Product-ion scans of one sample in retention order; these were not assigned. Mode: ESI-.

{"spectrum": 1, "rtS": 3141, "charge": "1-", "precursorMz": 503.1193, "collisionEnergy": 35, "MZ": [283.0441, 284.1790, 297.2581, 298.1074, 299.1170, 341.2302, 404.2814, 428.2241, 443.2530, 488.0881, 489.2449], "relInt": [3, 9, 3, 14, 59, 4, 2, 2, 15, 100, 2]}

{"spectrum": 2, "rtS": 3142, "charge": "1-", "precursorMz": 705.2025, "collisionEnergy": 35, "MZ": [417.0679, 435.2913, 529.1301, 545.6089, 563.1577, 564.1041, 587.2420, 588.3123, 606.3262, 620.3481, 660.1069, 661.4634, 662.2401, 663.5612, 687.4245, 688.1084], "relInt": [4, 2, 5, 4, 4, 8, 2, 20, 8, 2, 8, 17, 100, 2, 14, 48]}

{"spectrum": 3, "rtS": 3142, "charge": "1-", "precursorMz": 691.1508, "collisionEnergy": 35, "MZ": [259.1725, 387.2498, 431.3568, 515.5528, 516.4428, 529.5161, 549.5269, 554.5665, 560.1890, 569.3359, 571.5585, 579.2869, 588.9324, 590.3936, 591.3636, 592.1887, 597.6276, 599.4763, 601.3032, 612.0467, 615.2342, 629.2554, 631.3944, 637.3307, 641.3193, 643.3960, 645.1246, 647.4542, 649.4756, 655.1761, 659.3086, 660.2100, 673.2650, 674.2631, 682.1583, 682.8801], "relInt": [54, 8, 15, 59, 17, 14, 6, 7, 19, 10, 8, 6, 14, 27, 90, 20, 9, 11, 6, 6, 19, 13, 51, 11, 10, 7, 19, 30, 10, 20, 95, 23, 100, 21, 12, 8]}

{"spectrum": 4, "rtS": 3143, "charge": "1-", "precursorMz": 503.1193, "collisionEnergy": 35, "MZ": [283.0257, 284.0359, 297.2990, 298.2201, 299.0584, 313.1781, 341.2128, 428.2281, 443.1913, 488.1305, 489.1632], "relInt": [3, 11, 2, 13, 100, 2, 3, 2, 13, 88, 2]}

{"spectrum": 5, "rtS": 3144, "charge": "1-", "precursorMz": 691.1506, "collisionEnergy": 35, "MZ": [259.1612, 338.9686, 399.2022, 413.3691, 455.2972, 499.0457, 515.2293, 516.4935, 529.0345, 535.1492, 545.2696, 546.4269, 547.6477, 579.1920, 585.4993, 589.5247, 590.2275, 591.2831, 592.3092, 597.2862, 598.6662, 601.0685, 611.3989, 615.2634, 616.6243, 629.4111, 631.3779, 641.1845, 647.3445, 648.2114, 649.3876, 656.2459, 659.2150, 660.1580, 673.3401, 674.3434], "relInt": [7, 8, 10, 9, 6, 8, 47, 8, 6, 6, 7, 8, 6, 6, 6, 23, 18, 63, 7, 12, 7, 13, 22, 45, 7, 10, 23, 30, 47, 23, 10, 10, 100, 18, 94, 18]}

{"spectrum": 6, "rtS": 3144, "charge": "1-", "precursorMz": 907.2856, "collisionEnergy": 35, "MZ": [399.2418, 417.1807, 441.1763, 507.2565, 537.2745, 555.3441, 581.3610, 595.3494, 599.2318, 623.2169, 637.2979, 641.1983, 683.1603, 699.3254, 725.1748, 743.1874, 863.2571, 889.1927], "relInt": [13, 3, 2, 2, 2, 13, 18, 4, 100, 2, 2, 26, 6, 3, 5, 27, 9, 3]}

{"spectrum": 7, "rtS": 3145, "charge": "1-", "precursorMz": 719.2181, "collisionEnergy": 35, "MZ": [269.0448, 449.1349, 545.1926, 563.1802, 599.2011, 701.2620], "relInt": [28, 6, 100, 35, 3, 2]}

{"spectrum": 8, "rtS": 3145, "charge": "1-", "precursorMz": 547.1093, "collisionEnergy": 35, "MZ": [199.0430, 241.0465, 253.0822, 255.1235, 269.0692, 270.1685, 271.0710, 276.8265, 295.0005, 299.2043, 319.2985, 325.1580, 334.2957, 335.3989, 364.2737, 385.2697, 387.2266, 413.0555, 414.9116, 425.2562, 442.3774, 443.3049, 461.5081, 471.0541, 487.3073, 499.0883, 500.3582, 501.1148, 502.1784, 503.2437, 510.5459, 518.2462, 518.9960, 528.7172, 529.3658, 530.1367], "relInt": [7, 7, 60, 5, 77, 82, 17, 5, 7, 12, 10, 5, 6, 9, 11, 21, 27, 13, 29, 8, 8, 42, 6, 98, 9, 11, 24, 100, 29, 50, 16, 12, 20, 7, 5, 5]}

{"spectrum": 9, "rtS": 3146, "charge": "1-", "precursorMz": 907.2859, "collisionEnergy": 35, "MZ": [399.1530, 413.2899, 417.1400, 555.2861, 581.2863, 595.2865, 597.3085, 599.2055, 613.2532, 623.3322, 637.1891, 641.3381, 653.2835, 683.1697, 725.1921, 743.2802, 863.2652, 889.2894], "relInt": [16, 2, 3, 13, 19, 4, 2, 100, 2, 3, 2, 26, 2, 7, 3, 24, 9, 5]}

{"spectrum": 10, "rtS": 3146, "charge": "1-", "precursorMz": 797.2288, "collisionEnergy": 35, "MZ": [291.1184, 325.0774, 453.0796, 471.1220, 489.1340, 633.1868, 651.3730, 652.3968, 694.3194, 709.4240, 752.3046, 753.3128], "relInt": [49, 69, 4, 14, 10, 100, 2, 7, 3, 4, 4, 5]}

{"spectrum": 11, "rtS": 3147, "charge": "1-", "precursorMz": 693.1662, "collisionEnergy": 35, "MZ": [399.0262, 457.2255, 475.3149, 481.2825, 499.5818, 516.1874, 517.3909, 557.2673, 589.3367, 607.3279, 615.4053, 616.4221, 617.2233, 631.3769, 632.5621, 633.4359, 639.4140, 643.2505, 647.7084, 648.4274, 649.3138, 657.2268, 660.1703, 661.2450, 674.3350, 675.3313], "relInt": [3, 6, 7, 3, 2, 3, 100, 3, 5, 3, 3, 2, 6, 7, 3, 16, 3, 6, 4, 8, 11, 5, 13, 19, 11, 52]}

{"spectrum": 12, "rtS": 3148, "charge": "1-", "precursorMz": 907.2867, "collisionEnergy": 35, "MZ": [373.2250, 399.2212, 413.2147, 417.1708, 507.2700, 537.1835, 555.3242, 563.3434, 581.2071, 595.2999, 599.2418, 613.1399, 623.3085, 637.3120, 641.1749, 653.2111, 683.2306, 725.1807, 743.3163, 863.3073, 889.2645], "relInt": [2, 15, 3, 4, 2, 3, 15, 2, 22, 4, 100, 3, 2, 3, 29, 2, 7, 4, 26, 7, 5]}

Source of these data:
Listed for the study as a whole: Petroselinum crispum, blank sample
MS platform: LTQ-FT (Thermo Fisher Scientific)
This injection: tissue: shoot; cultivar: Paramount; organism: Petroselinum crispum; treatment: greenhouse grown
Data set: LC-MS analysis of parsley
